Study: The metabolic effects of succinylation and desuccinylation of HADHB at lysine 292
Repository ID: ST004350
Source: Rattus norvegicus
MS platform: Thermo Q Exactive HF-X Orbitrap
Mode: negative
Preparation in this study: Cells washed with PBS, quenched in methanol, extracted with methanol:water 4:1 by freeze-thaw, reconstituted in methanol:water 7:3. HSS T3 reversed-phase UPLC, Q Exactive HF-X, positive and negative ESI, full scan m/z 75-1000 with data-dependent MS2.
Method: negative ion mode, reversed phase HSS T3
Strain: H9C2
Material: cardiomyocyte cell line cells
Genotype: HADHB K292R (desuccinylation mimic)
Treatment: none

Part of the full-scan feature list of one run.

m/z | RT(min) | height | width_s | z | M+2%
438.2666 | 6.29 | 4.7e5 | 4 | - | -
123.0078 | 6.29 | 4.1e5 | 6 | - | -
211.0352 | 6.30 | 4.1e6 | 5 | - | -
309.1703 | 6.30 | 3.5e6 | 8 | 1 | -
343.2129 | 6.30 | 2.6e6 | 10 | - | -
394.3045 | 6.30 | 2.3e6 | 4 | - | -
129.0374 | 6.30 | 8.3e5 | 26 | - | -
327.2161 | 6.30 | 7.3e5 | 17 | - | -
141.0093 | 6.30 | 6.1e5 | 31 | - | -
672.5003 | 6.30 | 6.0e5 | 6 | - | -
113.0596 | 6.30 | 5.3e5 | 6 | - | -
141.0548 | 6.30 | 4.8e5 | 13 | - | -
144.0655 | 6.30 | 4.7e5 | 6 | - | -
243.1955 | 6.32 | 1.9e6 | 7 | - | -
299.1853 | 6.32 | 1.3e6 | 10 | - | -
224.1654 | 6.32 | 9.0e5 | 4 | - | -
269.1393 | 6.32 | 8.5e5 | 7 | - | -
209.1179 | 6.32 | 8.5e5 | 15 | - | -
374.0449 | 6.32 | 8.2e5 | 12 | - | -
172.1418 | 6.32 | 8.1e5 | 5 | - | -
150.0631 | 6.32 | 7.0e5 | 11 | - | -
170.1256 | 6.32 | 5.2e5 | 6 | - | -
102.0267 | 6.32 | 4.4e5 | 8 | - | -
309.2789 | 6.33 | 1.9e6 | 41 | 1 | -
778.5627 | 6.33 | 1.4e6 | 14 | - | -
247.0972 | 6.33 | 1.4e6 | 4 | - | -
819.5008 | 6.33 | 8.8e5 | 17 | - | -
146.0448 | 6.33 | 8.6e5 | 31 | - | -
435.2837 | 6.33 | 4.8e5 | 5 | - | -
765.5403 | 6.34 | 3.4e6 | 29 | - | -
465.1684 | 6.34 | 3.3e6 | 8 | - | -
868.6018 | 6.34 | 2.4e6 | 15 | 1 | -
429.1918 | 6.34 | 1.8e6 | 15 | - | -
805.5772 | 6.34 | 1.5e6 | 28 | - | -
144.1156 | 6.34 | 1.3e6 | 5 | - | -
378.2413 | 6.34 | 1.2e6 | 4 | - | -
789.5467 | 6.34 | 1.1e6 | 14 | - | -
219.1023 | 6.34 | 9.8e5 | 4 | - | -
116.9371 | 6.34 | 8.0e5 | 14 | - | -
149.0458 | 6.34 | 5.1e5 | 8 | - | -
841.5845 | 6.35 | 3.3e6 | 25 | - | -
139.0392 | 6.35 | 3.1e6 | 4 | - | -
818.5869 | 6.35 | 3.0e6 | 16 | 1 | -
424.2477 | 6.35 | 2.9e6 | 6 | - | -
217.0865 | 6.35 | 1.2e6 | 4 | - | -
281.1960 | 6.35 | 1.1e6 | 7 | - | -
467.1671 | 6.35 | 1.1e6 | 4 | - | -
733.5522 | 6.35 | 9.9e5 | 18 | - | -
750.5395 | 6.37 | 4.1e6 | 29 | 1 | -
452.2760 | 6.37 | 3.7e6 | 6 | - | -
866.5951 | 6.37 | 3.5e6 | 28 | - | -
496.2691 | 6.37 | 3.2e6 | 36 | - | -
467.0641 | 6.37 | 2.1e6 | 9 | 1 | -
301.0150 | 6.37 | 2.0e6 | 7 | - | -
375.0222 | 6.37 | 2.0e6 | 6 | - | -
193.1230 | 6.37 | 1.8e6 | 8 | - | -
767.5349 | 6.37 | 1.3e6 | 13 | - | -
742.5386 | 6.37 | 1.2e6 | 23 | - | -
775.5411 | 6.37 | 1.2e6 | 10 | - | -
886.5549 | 6.37 | 1.2e6 | 23 | - | -
689.5554 | 6.37 | 1.1e6 | 25 | - | -
205.1230 | 6.37 | 1.1e6 | 7 | - | -
171.0655 | 6.37 | 1.0e6 | 22 | - | -
205.0479 | 6.37 | 9.6e5 | 4 | - | -
492.3464 | 6.37 | 8.5e5 | 14 | - | -
181.1223 | 6.37 | 8.1e5 | 6 | - | -
125.0961 | 6.37 | 7.9e5 | 8 | - | -
153.8676 | 6.38 | 3.5e6 | 28 | - | -
159.1349 | 6.38 | 2.8e6 | 5 | - | -
776.5399 | 6.38 | 2.5e6 | 15 | - | -
179.1074 | 6.38 | 2.4e6 | 7 | - | -
201.1485 | 6.38 | 2.3e6 | 13 | - | -
248.0799 | 6.38 | 1.8e6 | 22 | - | -
862.7046 | 6.38 | 1.5e6 | 4 | - | -
622.3076 | 6.38 | 1.4e6 | 13 | - | -
417.3214 | 6.38 | 1.0e6 | 25 | - | -
179.0342 | 6.38 | 1.0e6 | 22 | - | -
725.5245 | 6.38 | 1.0e6 | 25 | - | -
357.0137 | 6.38 | 9.9e5 | 9 | - | -
779.5562 | 6.38 | 9.8e5 | 8 | - | -
688.4875 | 6.38 | 9.2e5 | 25 | - | -
282.2514 | 6.38 | 8.0e5 | 7 | - | -
437.3422 | 6.39 | 3.9e6 | 8 | 1 | -
88.0394 | 6.39 | 3.8e6 | 20 | - | -
792.5739 | 6.39 | 3.4e6 | 27 | 1 | -
271.1920 | 6.39 | 2.9e6 | 7 | - | -
373.0437 | 6.39 | 2.3e6 | 14 | - | -
217.1436 | 6.39 | 1.9e6 | 7 | - | -
227.2008 | 6.39 | 1.9e6 | 13 | - | -
435.2498 | 6.39 | 1.4e6 | 27 | - | -
838.5644 | 6.39 | 1.2e6 | 32 | - | -
225.0074 | 6.39 | 1.1e6 | 12 | - | -
550.3130 | 6.39 | 1.1e6 | 15 | - | -
883.5305 | 6.39 | 1.0e6 | 22 | - | -
147.0289 | 6.39 | 9.4e5 | 15 | - | -
220.1626 | 6.40 | 4.7e6 | 6 | - | -
227.1641 | 6.40 | 4.3e6 | 12 | - | -
300.0259 | 6.40 | 3.0e6 | 6 | - | -
575.3479 | 6.40 | 2.7e6 | 4 | - | -
233.1173 | 6.40 | 2.3e6 | 6 | - | -
867.5953 | 6.40 | 1.9e6 | 26 | - | -
843.5936 | 6.40 | 1.9e6 | 29 | - | -
759.5627 | 6.40 | 1.9e6 | 22 | - | -
453.0100 | 6.40 | 1.5e6 | 11 | 1 | -
864.5711 | 6.40 | 1.4e6 | 27 | 1 | -
830.5928 | 6.40 | 1.3e6 | 26 | - | -
802.5544 | 6.40 | 1.2e6 | 21 | - | -
112.9982 | 6.40 | 1.1e6 | 7 | - | -
601.3297 | 6.40 | 1.0e6 | 12 | - | -
697.4664 | 6.40 | 9.3e5 | 5 | - | -
243.0095 | 6.40 | 9.1e5 | 32 | - | -
185.0812 | 6.40 | 8.3e5 | 22 | - | -
453.2814 | 6.40 | 7.2e5 | 6 | - | -
87.8401 | 6.40 | 6.6e5 | 26 | - | -
359.0481 | 6.42 | 3.6e6 | 6 | 1 | 23
778.5533 | 6.42 | 1.8e6 | 16 | - | -
787.5974 | 6.42 | 1.2e6 | 25 | - | -
761.4986 | 6.42 | 9.3e5 | 9 | - | -
450.2972 | 6.42 | 8.6e5 | 12 | - | -
95.0240 | 6.42 | 7.2e5 | 20 | - | -
255.1598 | 6.42 | 5.8e5 | 10 | - | -
583.3260 | 6.42 | 5.7e5 | 8 | - | -
311.1855 | 6.43 | 4.9e6 | 5 | - | -
451.1707 | 6.43 | 2.0e6 | 6 | - | -
814.5620 | 6.43 | 1.4e6 | 29 | 1 | -
102.0186 | 6.43 | 1.3e6 | 16 | - | -
353.2331 | 6.43 | 1.2e6 | 7 | - | -
858.5172 | 6.43 | 1.0e6 | 27 | - | -
435.0009 | 6.43 | 9.4e5 | 13 | - | -
160.1168 | 6.43 | 8.5e5 | 4 | - | -
497.2723 | 6.43 | 7.5e5 | 18 | - | -
436.2847 | 6.43 | 6.4e5 | 4 | - | -
600.3253 | 6.44 | 4.4e6 | 28 | - | -
842.5959 | 6.44 | 4.3e6 | 27 | - | -
215.1644 | 6.44 | 2.1e6 | 13 | - | -
242.0813 | 6.44 | 2.0e6 | 7 | - | -
885.5500 | 6.44 | 1.8e6 | 38 | - | -
467.3331 | 6.44 | 1.4e6 | 16 | - | -
253.2173 | 6.44 | 1.3e6 | 11 | - | -
474.2596 | 6.44 | 1.1e6 | 9 | - | -
447.0629 | 6.44 | 1.0e6 | 13 | - | -
530.2760 | 6.44 | 9.3e5 | 4 | - | -
267.1956 | 6.44 | 7.8e5 | 11 | - | -
225.0616 | 6.44 | 7.3e5 | 12 | - | -
133.0497 | 6.44 | 6.9e5 | 10 | - | -
307.1914 | 6.44 | 5.8e5 | 4 | - | -
582.3748 | 6.45 | 4.5e6 | 31 | 1 | -
293.1966 | 6.45 | 3.1e6 | 9 | - | -
178.1233 | 6.45 | 2.7e6 | 4 | - | -
716.5250 | 6.45 | 1.5e6 | 7 | - | -
714.5115 | 6.45 | 1.2e6 | 34 | - | -
193.1591 | 6.45 | 1.2e6 | 7 | - | -
739.5393 | 6.45 | 1.1e6 | 10 | - | -
571.2874 | 6.45 | 1.1e6 | 12 | - | -
261.1124 | 6.45 | 1.1e6 | 4 | - | -
508.3417 | 6.45 | 1.1e6 | 30 | - | -
84.6200 | 6.45 | 1.0e6 | 28 | - | -
315.0569 | 6.45 | 9.3e5 | 7 | - | -
522.3306 | 6.45 | 7.9e5 | 10 | - | -
129.0909 | 6.45 | 7.3e5 | 8 | - | -
221.1543 | 6.45 | 7.2e5 | 9 | - | -
227.1284 | 6.45 | 6.1e5 | 10 | - | -
84.0080 | 6.47 | 4.6e6 | 13 | - | -
598.3094 | 6.47 | 3.1e6 | 37 | - | -
766.5329 | 6.47 | 2.8e6 | 31 | - | -
146.0363 | 6.47 | 1.6e6 | 5 | - | -
380.2795 | 6.47 | 1.5e6 | 6 | - | -
736.5259 | 6.47 | 1.4e6 | 23 | - | -
425.0526 | 6.47 | 1.3e6 | 8 | - | -
850.5926 | 6.47 | 8.4e5 | 26 | - | -
169.0858 | 6.47 | 7.2e5 | 11 | - | -
187.1325 | 6.47 | 5.0e5 | 5 | - | -
389.0742 | 6.48 | 3.2e6 | 9 | - | -
544.3071 | 6.48 | 2.8e6 | 7 | 1 | -
149.0089 | 6.48 | 1.4e6 | 10 | - | -
697.3576 | 6.48 | 6.7e5 | 12 | - | -
84.7317 | 6.48 | 4.8e5 | 10 | - | -
255.1970 | 6.49 | 4.4e6 | 7 | 1 | -
788.5347 | 6.49 | 2.5e6 | 31 | 1 | -
778.5630 | 6.49 | 1.8e6 | 7 | 1 | -
197.0959 | 6.49 | 1.0e6 | 4 | - | -
267.1602 | 6.49 | 8.9e5 | 10 | - | -
183.1018 | 6.49 | 7.4e5 | 6 | - | -
295.1566 | 6.49 | 6.0e5 | 7 | - | -
392.1199 | 6.49 | 5.7e5 | 4 | - | -
672.5003 | 6.49 | 5.3e5 | 5 | - | -
185.0812 | 6.49 | 5.0e5 | 4 | - | -
380.3198 | 6.49 | 4.2e5 | 6 | - | -
466.3285 | 6.50 | 4.9e6 | 22 | - | -
724.5193 | 6.50 | 2.8e6 | 25 | - | -
278.1880 | 6.50 | 2.4e6 | 4 | - | -
294.1625 | 6.50 | 2.1e6 | 5 | - | -
762.5148 | 6.50 | 2.0e6 | 27 | 1 | -
161.0595 | 6.50 | 1.9e6 | 5 | - | -
247.2180 | 6.50 | 1.9e6 | 9 | - | -
78.9580 | 6.50 | 1.8e6 | 13 | - | -
789.6182 | 6.50 | 1.7e6 | 12 | - | -
777.5506 | 6.50 | 1.0e6 | 13 | - | -
408.2512 | 6.50 | 1.0e6 | 4 | - | -
133.0647 | 6.50 | 8.0e5 | 4 | - | -
